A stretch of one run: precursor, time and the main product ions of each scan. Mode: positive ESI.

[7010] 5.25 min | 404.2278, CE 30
mz,intensity
61.4200,24
71.4338,23
88.1118,100
91.4523,24
102.1279,32
130.6774,24
398.8229,35

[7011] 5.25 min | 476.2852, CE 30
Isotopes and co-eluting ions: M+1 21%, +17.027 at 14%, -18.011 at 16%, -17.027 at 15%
mz,intensity
69.8498,52
73.4085,59
88.1119,100
97.0647,62
424.8041,57

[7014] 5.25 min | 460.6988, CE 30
mz,intensity
59.0604,100
81.0698,61
88.1121,74
88.9153,32
102.1279,45
119.0857,98
123.1168,90
143.0938,70
176.1599,41
202.1081,72
425.2080,42

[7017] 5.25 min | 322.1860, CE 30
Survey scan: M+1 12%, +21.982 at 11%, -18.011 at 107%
mz,intensity
77.7617,81
84.3005,83
96.2255,85
107.5039,92
113.3941,100
131.9804,85
132.1098,96

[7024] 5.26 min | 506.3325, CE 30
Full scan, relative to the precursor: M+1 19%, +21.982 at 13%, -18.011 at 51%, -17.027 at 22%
mz,intensity
59.0603,53
88.1117,100
97.0648,40
334.7969,46
490.0579,45

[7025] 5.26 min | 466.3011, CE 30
mz,intensity
65.9285,72
74.0961,82
88.1123,100
126.1277,73
166.9422,80
299.8563,67
328.8909,71

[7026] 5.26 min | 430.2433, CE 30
mz,intensity
88.1120,100
102.1274,49
198.1205,42
252.1434,37
362.3320,33

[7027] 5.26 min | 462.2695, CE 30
mz,intensity
66.0699,38
84.0712,36
88.1119,100
170.1454,37
238.7525,42
348.2124,44

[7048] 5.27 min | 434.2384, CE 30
mz,intensity
69.0430,34
88.1119,100
99.0442,45
101.0597,59
123.0813,50

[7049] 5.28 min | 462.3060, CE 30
mz,intensity
88.1118,100
97.0645,88
102.1277,77
111.1028,73
177.8525,49

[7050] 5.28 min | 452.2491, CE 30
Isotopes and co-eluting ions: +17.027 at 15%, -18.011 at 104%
mz,intensity
70.8432,85
244.0647,100
314.6195,96

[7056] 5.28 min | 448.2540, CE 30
mz,intensity
52.7511,19
61.8704,21
88.1121,100
97.0646,32
99.6513,18

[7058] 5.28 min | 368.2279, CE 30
mz,intensity
54.8779,80
71.9608,74
101.0597,100
109.1809,76
109.4961,82
285.6247,71

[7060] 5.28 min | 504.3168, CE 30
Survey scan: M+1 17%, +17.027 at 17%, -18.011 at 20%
mz,intensity
60.9206,42
71.8106,43
88.1120,100
91.8640,40
92.6182,40
250.7103,42
399.4986,41

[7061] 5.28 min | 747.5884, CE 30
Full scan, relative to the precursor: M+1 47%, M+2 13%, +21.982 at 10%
mz,intensity
123.1165,8
158.0819,6
184.0732,100
185.0785,6
202.1085,11
206.1646,5
319.2436,9
325.7213,6
337.2528,18
412.2830,36
606.4787,18
631.6364,7

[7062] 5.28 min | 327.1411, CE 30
mz,intensity
121.0631,94
241.8096,87
267.9102,100

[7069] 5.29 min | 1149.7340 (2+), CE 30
mz,intensity
166.1590,25
184.1692,43
202.1072,22
216.1228,46
284.1864,11
285.1818,25
298.2004,22
367.2596,11
385.2710,16
485.2863,13
499.2982,15
999.6457,14
1149.7389,100
2002.3066,12

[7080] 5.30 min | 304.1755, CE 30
mz,intensity
60.0113,81
75.9358,100
91.0554,86
127.0755,93
211.1980,85

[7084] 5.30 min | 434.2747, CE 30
mz,intensity
59.0606,45
88.1123,100
144.8514,49
336.3828,42

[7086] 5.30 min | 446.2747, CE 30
mz,intensity
50.0122,31
51.8958,30
74.0968,30
88.1119,100
102.1274,45
126.0094,28
216.2618,29

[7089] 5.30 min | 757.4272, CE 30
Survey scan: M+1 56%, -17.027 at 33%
mz,intensity
89.1007,5
184.0732,100
185.0771,9
267.1959,6

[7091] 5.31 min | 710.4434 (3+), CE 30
mz,intensity
184.0729,88
202.1081,30
216.1227,100
284.1862,15
432.7840,16
485.2877,16
533.3367,24
533.8352,16
567.3677,14
639.0714,15
639.4081,16
710.4474,60
917.0652,28
982.5975,15

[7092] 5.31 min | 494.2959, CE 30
mz,intensity
59.0605,94
65.0395,60
97.0651,62
102.1270,71
123.0812,72
123.1169,77
180.0774,62
247.8741,100
431.3644,62

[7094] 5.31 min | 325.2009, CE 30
mz,intensity
73.9236,100
73.9939,89
83.4174,84
88.4961,77
103.2519,94
114.4796,82
114.7113,80
213.6441,92
215.0024,84

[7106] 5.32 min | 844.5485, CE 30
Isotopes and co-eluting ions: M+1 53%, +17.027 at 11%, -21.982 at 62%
mz,intensity
104.1066,2
124.9992,2
184.0732,100
185.0773,3
661.4749,3
785.4680,1
844.5439,2

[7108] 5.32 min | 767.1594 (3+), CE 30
mz,intensity
184.0731,100
184.1693,17
202.1073,17
216.1227,31
284.1840,9
285.1829,9
476.3146,9
485.2882,11
533.3325,11
618.4084,8
695.4526,9
695.7860,9
696.1160,7
767.1576,73

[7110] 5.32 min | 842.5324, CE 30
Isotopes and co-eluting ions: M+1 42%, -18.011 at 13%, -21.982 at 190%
mz,intensity
104.1072,1
124.9997,3
146.9812,1
184.0731,100
185.0762,4
659.4629,9
783.4651,2
842.5320,3

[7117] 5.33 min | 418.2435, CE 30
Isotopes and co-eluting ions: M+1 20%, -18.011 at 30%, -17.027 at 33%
mz,intensity
80.0906,23
81.0905,27
88.1119,100
176.7889,28

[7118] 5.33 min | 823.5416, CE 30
mz,intensity
102.0916,5
123.1167,13
166.1593,6
184.0732,100
184.1688,15
185.0767,9
202.1071,15
284.1867,6
285.1814,10
385.2729,5
476.3189,5
485.2864,5
618.4102,5
823.5399,13

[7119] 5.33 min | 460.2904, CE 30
mz,intensity
88.1117,100
119.0858,91
123.1164,95
143.0939,58
171.8202,39
202.1083,69

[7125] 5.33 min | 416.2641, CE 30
mz,intensity
88.1120,66
102.1277,25
121.9567,28
132.1024,100
311.2947,34
374.3441,32

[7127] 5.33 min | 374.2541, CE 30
mz,intensity
88.1121,100
123.0804,41
169.0861,37

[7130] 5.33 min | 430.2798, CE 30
mz,intensity
58.7005,33
60.7928,32
79.3547,31
88.1123,100
108.5581,36
172.1797,35
181.7625,32

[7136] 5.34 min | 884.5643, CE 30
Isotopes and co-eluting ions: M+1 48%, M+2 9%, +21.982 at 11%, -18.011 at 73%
mz,intensity
125.0001,2
184.0732,100
237.9571,1
403.8394,1
664.3637,1
701.4732,2
766.5000,3
884.5536,2

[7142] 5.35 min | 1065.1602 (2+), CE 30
mz,intensity
166.1584,20
202.1074,20
216.1228,100
285.1808,20
298.2003,24
367.2568,11
499.2993,17
533.3297,14
581.3823,16
782.4803,13
1065.1715,53
1548.9230,10
1832.1101,12
1833.1464,14

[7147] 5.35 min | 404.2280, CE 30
mz,intensity
58.3469,29
88.1120,100
195.4176,30
323.1920,38

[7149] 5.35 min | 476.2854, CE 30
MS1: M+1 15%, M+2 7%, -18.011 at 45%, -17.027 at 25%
mz,intensity
81.9693,56
88.1122,100
106.0863,68
119.8753,69
278.3136,78
423.2878,65
468.3546,69

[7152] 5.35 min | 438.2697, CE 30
mz,intensity
67.0836,61
89.0592,82
97.0645,62
149.0235,100
239.1492,99
412.7261,67

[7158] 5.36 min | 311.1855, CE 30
mz,intensity
67.0276,91
94.8959,88
115.9880,91
137.1319,84
194.1428,100

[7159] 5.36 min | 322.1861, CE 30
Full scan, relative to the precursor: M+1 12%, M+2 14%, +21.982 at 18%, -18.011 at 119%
mz,intensity
53.9491,81
115.6845,83
120.3476,92
135.3735,100
249.5350,95

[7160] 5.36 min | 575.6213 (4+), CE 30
mz,intensity
202.1080,31
216.1236,32
284.6841,30
334.7277,21
391.7438,29
450.2784,13
485.2817,19
522.5915,15
540.3527,13
550.3471,15
575.6208,100
774.9825,15
844.6066,13
2034.8269,16

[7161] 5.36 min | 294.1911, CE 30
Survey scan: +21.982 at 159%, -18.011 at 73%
mz,intensity
99.5125,95
150.5245,100
159.3181,90
198.6921,91
215.1810,95

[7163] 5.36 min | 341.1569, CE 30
mz,intensity
209.0784,100
209.1223,74
263.2880,75
341.1521,82

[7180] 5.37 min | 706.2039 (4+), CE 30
mz,intensity
202.1075,51
216.1230,25
222.8200,13
312.7147,34
391.7419,22
454.2984,13
454.8076,16
533.3361,21
666.4205,17
706.2049,100
734.1320,15
751.7358,15
855.8534,17
2378.0864,19

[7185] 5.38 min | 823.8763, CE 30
mz,intensity
123.1167,9
166.1597,4
184.0732,100
184.1693,14
185.0765,7
202.1072,11
284.1862,4
285.1811,8
375.7658,4
385.2664,3
476.3151,5
485.2868,4
617.9044,4
823.8700,7

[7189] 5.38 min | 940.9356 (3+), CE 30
mz,intensity
202.1086,50
216.1224,61
284.1852,31
285.1808,29
312.7163,27
341.2422,41
423.3205,28
467.3160,27
624.4294,23
824.5248,23
869.9085,32
940.9358,100
1000.1476,22
1051.6406,34

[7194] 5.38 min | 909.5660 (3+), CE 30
mz,intensity
202.1080,22
216.1224,40
284.1842,10
285.1815,18
476.3141,10
485.2829,8
768.4748,9
809.1564,8
837.8553,9
838.1843,8
909.5692,100
1215.2627,9
1215.7434,11
2476.1624,8

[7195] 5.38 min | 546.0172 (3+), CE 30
mz,intensity
182.9911,33
202.1082,59
284.1852,37
310.1974,29
334.7301,65
485.2860,44
534.0253,97
534.3615,100
546.0173,41
572.3813,28
717.9642,83
718.4602,75
718.9671,30
850.5459,30

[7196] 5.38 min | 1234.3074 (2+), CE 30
mz,intensity
184.1693,88
202.1075,17
285.1816,21
385.2706,23
467.3504,19
1043.1771,20
1084.2203,19
1084.7211,16
1184.7720,16
1185.2623,18
1235.8149,100
1236.2976,14
2003.2976,13
2285.4768,15

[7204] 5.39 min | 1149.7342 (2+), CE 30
mz,intensity
166.1588,23
184.1694,59
202.1071,24
216.1228,58
285.1809,24
298.2003,13
367.2587,14
385.2695,16
485.2843,11
499.3024,14
568.3625,10
901.5749,10
999.6404,10
1149.7383,100

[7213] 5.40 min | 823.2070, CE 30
mz,intensity
86.0962,4
123.1167,5
166.1591,3
184.0732,100
184.1693,10
185.0767,8
202.1074,7
284.1859,3
285.1812,6
325.7215,2
385.2696,2
476.3153,3
485.2874,3
617.9077,2

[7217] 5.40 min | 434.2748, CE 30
mz,intensity
55.6916,38
59.0604,53
61.2178,38
76.1475,45
81.5905,46
88.1121,100
151.6235,40

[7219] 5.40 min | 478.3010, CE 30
mz,intensity
64.1046,2
68.3843,3
72.3845,2
88.1119,100
130.1367,2
161.7254,2
223.4288,2
409.4013,2

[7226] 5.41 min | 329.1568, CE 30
mz,intensity
50.2739,85
82.6451,88
88.1118,100
92.2695,92
102.0549,93
129.0491,98

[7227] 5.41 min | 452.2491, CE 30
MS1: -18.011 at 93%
mz,intensity
66.8751,88
123.9109,88
125.8497,100
191.5101,85
350.9018,85

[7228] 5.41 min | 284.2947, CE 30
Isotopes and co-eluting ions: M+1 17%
mz,intensity
112.5263,12
284.2946,100

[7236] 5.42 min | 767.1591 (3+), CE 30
mz,intensity
166.1587,11
184.0731,51
184.1694,20
202.1071,22
216.1227,36
284.1860,10
285.1815,14
476.3182,14
485.2857,14
533.3326,11
695.4536,11
695.7845,12
767.1591,100
1001.1392,11

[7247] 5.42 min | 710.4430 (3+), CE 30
mz,intensity
202.1069,33
216.1229,100
285.1810,12
298.2003,13
391.7432,16
432.7844,15
485.2849,18
533.3329,21
533.8339,17
710.4431,64
768.4581,11
916.5612,14
917.0648,17
982.5851,17

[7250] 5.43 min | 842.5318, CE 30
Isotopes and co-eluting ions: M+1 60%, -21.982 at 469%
mz,intensity
124.9996,2
184.0732,100
185.0766,7
186.0777,2
659.4627,17
783.4550,3

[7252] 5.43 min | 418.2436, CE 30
mz,intensity
54.9122,40
57.8940,48
76.0428,47
88.1117,100
97.0651,48
233.9003,50
280.1089,44
327.8205,41

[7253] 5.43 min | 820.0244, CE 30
mz,intensity
86.0963,4
102.0911,2
123.1166,1
124.9998,1
184.0732,100
185.0768,1
801.5394,1

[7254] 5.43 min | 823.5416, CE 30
mz,intensity
86.0964,5
123.1163,6
124.9994,3
166.1590,5
184.0731,100
184.1692,9
185.0769,9
202.1066,8
284.1866,4
285.1810,5
476.3147,3
485.2852,4
567.3633,3
823.5401,9

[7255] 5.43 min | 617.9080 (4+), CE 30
mz,intensity
184.0736,21
184.1700,13
202.1086,13
284.6826,18
285.1834,13
334.7279,12
476.3181,17
506.6679,16
507.0009,12
585.3704,15
592.8885,16
617.9079,100
718.4575,13
859.5457,15

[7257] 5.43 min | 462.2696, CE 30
mz,intensity
88.1123,100
115.0746,44
156.9464,55
355.2354,46
429.4470,52

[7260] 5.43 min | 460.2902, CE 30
mz,intensity
88.1123,64
119.0846,66
123.1171,83
143.0946,100
145.0497,38
183.8841,34
184.1324,34
202.1066,57
405.2448,36
409.9262,33

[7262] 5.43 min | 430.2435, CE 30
mz,intensity
65.0490,38
74.0962,48
88.1119,100
138.1588,45
143.0511,41

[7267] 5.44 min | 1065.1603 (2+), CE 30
mz,intensity
166.1590,26
202.1070,25
216.1229,100
285.1813,24
298.2014,28
391.7440,13
485.2858,14
499.3004,22
581.3812,15
674.9228,17
782.4777,15
1065.1702,75
1832.1207,13
1833.1217,14

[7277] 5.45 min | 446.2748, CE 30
mz,intensity
78.9711,30
88.1121,100
118.9523,40
177.8015,37
347.9227,33
388.9675,33

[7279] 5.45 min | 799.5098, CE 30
mz,intensity
86.0963,4
124.9994,2
184.0732,100
185.0768,11

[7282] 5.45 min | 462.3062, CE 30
mz,intensity
88.1118,100
95.0860,65
97.0644,61
99.0440,58
102.1281,57

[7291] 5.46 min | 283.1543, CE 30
mz,intensity
70.9190,87
96.9786,89
126.0016,100

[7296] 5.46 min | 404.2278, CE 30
mz,intensity
85.9684,32
88.1120,100
97.0645,43
99.0440,57
110.8692,35
184.0755,34

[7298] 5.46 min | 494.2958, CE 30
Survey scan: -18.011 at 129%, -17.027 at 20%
mz,intensity
59.0603,58
71.9680,46
102.1280,100
136.0979,45
237.8357,51

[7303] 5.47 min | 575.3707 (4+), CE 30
mz,intensity
184.1342,28
202.1075,58
216.1237,69
284.1871,49
284.6835,80
285.1848,53
334.7274,42
426.2740,31
476.3179,51
485.2869,59
521.8423,53
575.3757,100
668.0924,35
717.9559,35

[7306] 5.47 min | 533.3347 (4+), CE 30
mz,intensity
202.1076,77
216.1234,100
284.6838,63
285.1832,35
378.9114,36
391.7457,64
392.2438,34
450.2852,32
450.6201,29
480.0540,42
485.2852,49
533.3376,33
633.3862,36
699.4106,38

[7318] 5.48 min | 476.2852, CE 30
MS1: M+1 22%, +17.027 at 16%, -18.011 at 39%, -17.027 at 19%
mz,intensity
59.0600,78
97.0645,100
99.0443,77
102.1281,72
214.1080,72
363.1758,84

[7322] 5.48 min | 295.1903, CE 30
mz,intensity
140.0959,100
205.5873,75
246.8855,77

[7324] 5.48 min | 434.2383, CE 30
mz,intensity
88.1121,100
99.0441,42
108.8649,40
149.0232,56
163.9251,38
169.0881,40
180.0511,45
325.2072,40
362.7448,38
372.9578,47

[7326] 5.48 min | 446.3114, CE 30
mz,intensity
60.9770,21
88.1120,100
93.0594,23
113.0579,22

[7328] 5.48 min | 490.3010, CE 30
mz,intensity
74.9213,47
88.1118,100
100.1117,62
123.0808,65

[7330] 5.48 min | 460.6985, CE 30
mz,intensity
59.0604,93
88.1118,92
96.0962,36
97.0648,38
119.0853,100

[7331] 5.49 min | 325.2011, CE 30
mz,intensity
113.0594,56
123.0797,69
169.0849,100
210.9475,57

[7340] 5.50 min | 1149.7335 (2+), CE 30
mz,intensity
166.1586,37
184.1695,42
202.1076,24
216.1238,21
285.1813,39
298.2017,23
367.2594,14
385.2704,13
499.2992,16
581.3798,14
1042.6769,14
1043.1813,17
1149.7361,100
1151.2373,13

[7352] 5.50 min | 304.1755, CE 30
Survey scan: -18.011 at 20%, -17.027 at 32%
mz,intensity
62.5306,82
69.2669,100
125.5105,89
196.8994,87
203.4975,91

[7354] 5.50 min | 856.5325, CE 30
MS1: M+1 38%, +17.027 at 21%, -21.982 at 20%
mz,intensity
125.8942,2
184.0425,2
184.0732,100
185.0764,3
481.0572,2
606.3747,4
615.5187,2

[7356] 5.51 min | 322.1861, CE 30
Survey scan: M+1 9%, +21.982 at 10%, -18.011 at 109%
mz,intensity
53.9433,96
57.9321,100
73.6922,89
74.8834,86

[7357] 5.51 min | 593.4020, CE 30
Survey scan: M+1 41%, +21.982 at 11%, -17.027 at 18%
mz,intensity
93.7505,8
102.1563,8
108.4539,9
184.0737,10
222.0407,8
593.4022,100

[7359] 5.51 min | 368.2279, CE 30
mz,intensity
65.0023,100
76.0425,86
200.9117,97

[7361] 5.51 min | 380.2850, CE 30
mz,intensity
72.8813,33
97.0641,44
101.0600,32
380.2846,100

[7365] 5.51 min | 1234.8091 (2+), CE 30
mz,intensity
184.1693,27
266.1814,15
711.3919,15
932.9911,17
1006.6645,16
1234.8011,100
1369.2928,15
1424.2863,16

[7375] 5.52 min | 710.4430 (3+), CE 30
mz,intensity
202.1068,41
216.1228,78
284.1867,28
284.6842,30
285.1835,34
325.7235,28
432.7852,25
533.3343,32
572.3737,26
639.0695,44
639.4028,69
639.7379,30
710.4432,100
982.5859,35

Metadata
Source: Caenorhabditis elegans
Acquired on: Thermo Orbitrap ID-X Tribrid
Study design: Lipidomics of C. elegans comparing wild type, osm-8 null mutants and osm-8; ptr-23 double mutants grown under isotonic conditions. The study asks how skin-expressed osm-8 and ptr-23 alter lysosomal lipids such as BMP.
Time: day 1 adult
Genotype: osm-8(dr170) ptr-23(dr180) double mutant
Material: whole worms (day 1 adults)
Medium: NGM plates with OP50, 51 mM NaCl
Method: positive mode lipidomics, C18
Project: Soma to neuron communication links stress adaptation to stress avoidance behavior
